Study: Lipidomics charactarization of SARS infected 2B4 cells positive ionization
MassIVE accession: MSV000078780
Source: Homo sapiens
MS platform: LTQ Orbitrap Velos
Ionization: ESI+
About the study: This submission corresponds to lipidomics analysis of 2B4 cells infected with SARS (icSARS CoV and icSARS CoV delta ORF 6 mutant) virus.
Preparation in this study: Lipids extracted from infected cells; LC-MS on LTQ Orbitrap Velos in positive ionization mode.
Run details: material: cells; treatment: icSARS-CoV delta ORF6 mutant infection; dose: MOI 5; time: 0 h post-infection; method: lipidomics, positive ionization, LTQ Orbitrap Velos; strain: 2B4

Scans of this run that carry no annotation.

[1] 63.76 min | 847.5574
184.011	43
185.008	6
235.935	3
321.950	16
377.356	2
473.506	67
491.482	100
508.509	2
509.301	2
575.520	4
576.572	4
661.675	2
662.631	18
706.575	2
787.490	3
828.818	3
829.896	10
830.587	10

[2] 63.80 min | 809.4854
183.962	37
184.995	3
339.940	13
417.397	46
435.415	100
535.492	3
536.469	4
537.547	8
538.472	6
625.522	7
626.539	6
628.710	3
629.628	3
684.700	4
749.502	38
750.518	25
791.102	4
792.286	25

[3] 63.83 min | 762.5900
183.994	100
184.979	24
185.970	9
378.253	3
385.256	1
497.381	2
577.514	54
621.599	7
719.535	1
744.599	2

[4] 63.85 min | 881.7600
183.983	2
282.999	3
286.962	3
554.518	2
579.470	26
580.484	48
581.502	7
582.495	13
599.523	2
605.571	38
606.581	100
607.529	2
608.557	2
621.504	11
622.535	3
795.556	1
822.470	3
864.580	34

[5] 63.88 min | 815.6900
184.014	100
184.887	4
392.322	4
393.382	1
476.487	3
477.355	3
628.585	2
629.586	4
630.570	39
661.740	3
674.705	2
675.578	2
756.575	5
757.564	9
773.587	2
797.737	26
798.656	3
799.674	6

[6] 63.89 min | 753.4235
339.966	9
361.280	41
362.236	28
364.250	16
365.288	14
379.344	48
389.238	5
390.330	10
391.290	4
392.263	100
393.271	92
482.407	4
496.560	4
612.546	17
694.566	4
710.606	7
735.609	43
736.439	21

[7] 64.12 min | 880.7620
183.991	10
282.975	3
286.977	5
535.463	7
561.564	4
579.517	56
581.470	16
599.548	3
605.555	100
606.504	3
607.604	7
621.507	16
739.781	4
793.507	4
821.745	7
837.661	3
862.852	4
863.721	28

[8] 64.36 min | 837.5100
184.026	8
339.992	9
445.477	47
463.483	100
537.645	2
551.662	1
563.545	3
565.561	2
577.529	3
578.690	1
651.592	7
652.567	49
749.525	1
777.633	4
778.638	19
818.857	2
819.845	3
820.507	12

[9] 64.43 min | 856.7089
184.003	100
282.987	5
537.563	10
547.577	4
575.559	8
580.639	4
581.710	6
585.626	4
597.585	6
599.539	5
657.529	4
715.720	9
769.567	11
770.493	6
797.580	10
821.791	5
838.687	8
839.793	22

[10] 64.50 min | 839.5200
339.941	11
340.986	8
341.947	8
445.440	49
446.453	36
447.460	47
463.452	90
464.455	72
465.470	100
565.551	6
653.591	9
654.535	48
658.643	14
659.780	9
779.572	12
780.596	15
821.451	14
822.491	28

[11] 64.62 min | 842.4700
184.012	11
392.314	17
420.357	5
451.389	8
495.479	11
521.437	23
523.498	12
569.392	9
571.442	4
575.473	12
597.534	9
625.529	4
657.652	13
783.648	5
823.708	3
824.727	8
825.695	34
842.479	100

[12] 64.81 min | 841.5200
183.983	22
446.493	14
447.497	28
463.485	10
464.485	24
465.484	45
466.456	9
467.458	8
655.605	11
656.574	100
678.770	8
756.604	6
781.638	27
782.663	10
783.638	7
822.773	7
823.748	17
824.608	12
